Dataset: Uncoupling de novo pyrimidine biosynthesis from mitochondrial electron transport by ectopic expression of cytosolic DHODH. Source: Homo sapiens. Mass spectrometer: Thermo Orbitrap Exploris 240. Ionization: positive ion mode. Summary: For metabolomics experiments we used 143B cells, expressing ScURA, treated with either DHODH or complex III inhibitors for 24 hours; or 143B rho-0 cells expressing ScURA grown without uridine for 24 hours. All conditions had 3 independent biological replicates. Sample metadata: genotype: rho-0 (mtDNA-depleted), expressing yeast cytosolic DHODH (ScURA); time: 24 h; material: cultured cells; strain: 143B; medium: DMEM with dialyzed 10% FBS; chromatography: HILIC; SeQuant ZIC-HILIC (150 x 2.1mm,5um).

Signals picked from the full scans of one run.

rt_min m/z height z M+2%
8.51 786.601 9.6e4 - -
8.51 777.341 9.1e4 - -
8.51 257.042 6.7e4 - -
8.51 777.110 6.5e4 - -
8.53 324.059 2.0e5 - -
8.53 234.025 1.4e5 - -
8.53 777.032 1.2e5 - -
8.53 132.077 9.4e4 - -
8.53 191.066 8.8e4 - -
8.53 620.017 8.1e4 - -
8.53 438.212 6.9e4 - -
8.54 214.969 1.9e5 - -
8.54 841.618 1.3e5 - -
8.54 250.165 1.2e5 - -
8.54 639.073 1.2e5 - -
8.54 235.080 1.1e5 - -
8.54 884.221 8.1e4 - -
8.56 240.143 1.4e5 - -
8.56 212.089 1.3e5 - -
8.56 214.107 9.6e4 - -
8.57 262.103 3.0e5 - -
8.57 259.129 1.8e5 - -
8.57 841.785 1.6e5 - -
8.57 616.158 9.7e4 - -
8.59 637.137 7.8e4 - -
8.59 704.169 7.7e4 - -
8.59 241.031 7.1e4 - -
8.59 428.276 6.4e4 - -
8.60 450.019 6.4e5 1 -
8.60 235.093 3.5e5 - -
8.60 299.121 3.5e5 1 -
8.60 234.145 8.6e4 - -
8.62 284.197 4.0e5 1 -
8.62 262.151 1.7e5 - -
8.62 97.991 1.0e5 - -
8.62 279.686 7.8e4 - -
8.62 321.103 6.3e4 - -
8.63 472.001 1.8e5 - -
8.63 217.082 1.2e5 - -
8.63 275.171 1.2e5 - -
8.65 289.162 1.4e5 - -
8.65 261.156 1.3e5 - -
8.65 358.996 1.0e5 - -
8.65 318.177 7.7e4 - -
8.67 146.165 6.4e5 1 -
8.67 190.993 5.4e5 - -
8.67 285.119 2.3e5 - -
8.67 204.134 1.6e5 - -
8.67 261.121 1.1e5 - -
8.67 303.178 1.1e5 - -
8.67 220.935 9.4e4 - -
8.67 310.952 8.0e4 - -
8.67 730.238 7.6e4 - -
8.67 89.107 6.7e4 - -
8.67 352.055 6.7e4 - -
8.68 232.140 2.4e5 - -
8.68 339.264 1.7e5 - -
8.68 274.990 1.7e5 - -
8.68 156.981 7.7e4 - -
8.68 157.989 7.5e4 - -
8.70 156.077 1.6e5 - -
8.70 371.037 7.3e4 - -
8.70 410.181 6.6e4 - -
8.71 349.055 2.2e5 - -
8.71 262.907 2.1e5 - -
8.71 136.097 1.2e5 - -
8.71 372.967 7.5e4 - -
8.73 253.008 3.5e5 - -
8.73 142.948 2.7e5 - -
8.73 293.098 9.7e4 - -
8.74 240.925 1.6e5 - -
8.74 231.027 1.1e5 - -
8.74 206.066 9.7e4 - -
8.74 338.902 8.8e4 - -
8.74 142.026 7.1e4 - -
8.76 460.825 3.2e5 - -
8.76 221.077 2.8e5 - -
8.76 248.088 1.2e5 - -
8.76 578.776 9.2e4 - -
8.76 461.919 8.1e4 - -
8.78 204.087 3.1e5 1 -
8.78 186.076 1.8e5 - -
8.78 357.056 1.6e5 - -
8.78 514.838 1.6e5 - -
8.78 476.828 8.7e4 - -
8.78 531.864 7.8e4 - -
8.79 136.062 3.9e5 - -
8.79 492.008 1.8e5 - -
8.79 658.742 1.5e5 - -
8.79 841.701 1.2e5 - -
8.79 353.921 1.2e5 - -
8.81 556.794 1.3e5 - -
8.81 297.243 8.8e4 - -
8.82 338.077 3.2e5 1 -
8.82 573.820 1.2e5 - -
8.82 409.942 1.0e5 - -
8.82 188.958 9.5e4 - -
8.82 190.957 7.8e4 - -
8.82 357.934 6.8e4 - -
8.82 335.932 6.7e4 - -
8.84 336.894 7.3e5 - -
8.84 98.984 7.0e5 - -
8.84 433.887 6.3e5 1 -
8.84 196.961 4.8e5 - -
8.84 392.915 1.7e5 - -
8.84 193.998 1.4e5 - -
8.84 97.029 1.4e5 - -
8.84 294.938 1.4e5 - -
8.84 427.095 1.2e5 - -
8.84 588.869 7.7e4 - -
8.84 213.016 7.3e4 - -
8.84 636.760 7.1e4 - -
8.84 103.956 6.8e4 - -
8.84 720.366 6.5e4 - -
8.85 176.971 1.1e6 - -
8.85 116.011 2.3e5 - -
8.85 653.787 1.3e5 - -
8.85 311.965 8.9e4 - -
8.85 766.623 8.2e4 - -
8.85 332.885 7.6e4 - -
8.85 290.146 6.6e4 - -
8.87 293.907 1.4e5 - -
8.87 490.892 1.0e5 - -
8.87 507.919 1.0e5 - -
8.87 262.140 7.7e4 - -
8.89 617.823 9.3e5 - -
8.89 205.082 4.5e5 1 -
8.89 605.895 6.3e4 - -
8.90 236.957 9.0e4 - -
8.90 830.675 7.2e4 - -
8.90 719.936 6.5e4 - -
8.92 139.988 1.6e5 - -
8.92 766.777 1.1e5 - -
8.92 391.884 1.0e5 - -
8.92 294.905 7.8e4 - -
8.92 720.223 7.1e4 - -
8.93 243.026 2.9e5 - -
8.93 414.884 2.3e5 - -
8.93 322.017 1.5e5 - -
8.93 316.904 1.5e5 - -
8.93 694.848 1.5e5 - -
8.93 276.155 1.4e5 - -
8.93 89.071 1.1e5 - -
8.93 380.964 8.0e4 - -
8.93 282.987 7.2e4 - -
8.93 145.050 7.0e4 - -
8.95 218.943 1.1e5 - -
8.95 120.966 9.3e4 - -
8.95 478.941 6.9e4 - -
8.95 212.090 6.3e4 - -
8.96 278.994 1.1e6 1 45
8.96 474.948 1.0e6 1 42
8.96 320.021 3.4e5 - -
8.96 430.862 2.4e5 - -
8.96 283.019 2.3e5 - -
8.96 448.835 1.4e5 - -
8.96 414.897 1.1e5 - -
8.96 696.843 6.9e4 - -
8.96 261.037 6.7e4 - -
8.98 496.930 1.3e5 - -
8.98 160.043 1.2e5 - -
8.98 454.959 9.1e4 - -
8.98 830.508 8.7e4 - -
8.98 500.023 7.8e4 - -
8.98 304.162 7.3e4 - -
8.98 766.854 6.4e4 - -
9.00 398.953 3.9e5 - -
9.00 90.091 2.8e5 - -
9.00 400.949 1.5e5 - -
9.00 245.057 1.4e5 - -
9.00 528.839 9.4e4 - -
9.00 766.546 7.0e4 - -
9.00 454.817 6.6e4 - -
9.00 712.080 6.6e4 - -
9.03 823.596 1.9e5 - -
9.03 134.045 1.6e5 - -
9.03 823.930 1.1e5 - -
9.03 171.005 1.0e5 - -
9.03 229.046 9.3e4 - -
9.03 392.882 6.8e4 - -
9.03 549.511 6.4e4 - -
9.04 191.066 9.9e5 1 -
9.04 192.987 1.1e5 - -
9.04 203.139 7.9e4 - -
9.06 618.199 8.2e5 - -
9.06 213.048 1.8e5 - -
9.07 220.935 1.1e5 - -
9.07 243.074 6.4e4 - -
9.09 358.876 2.1e5 - -
9.09 338.886 9.7e4 - -
9.10 198.953 4.5e5 - -
9.10 142.948 2.9e5 - -
9.10 313.030 2.0e5 - -
9.10 262.907 2.0e5 - -
9.10 240.925 1.8e5 - -
9.10 338.902 1.0e5 - -
9.10 258.663 9.7e4 2 -
9.10 380.858 8.6e4 - -
9.10 436.879 6.8e4 - -
9.12 330.073 1.2e5 - -
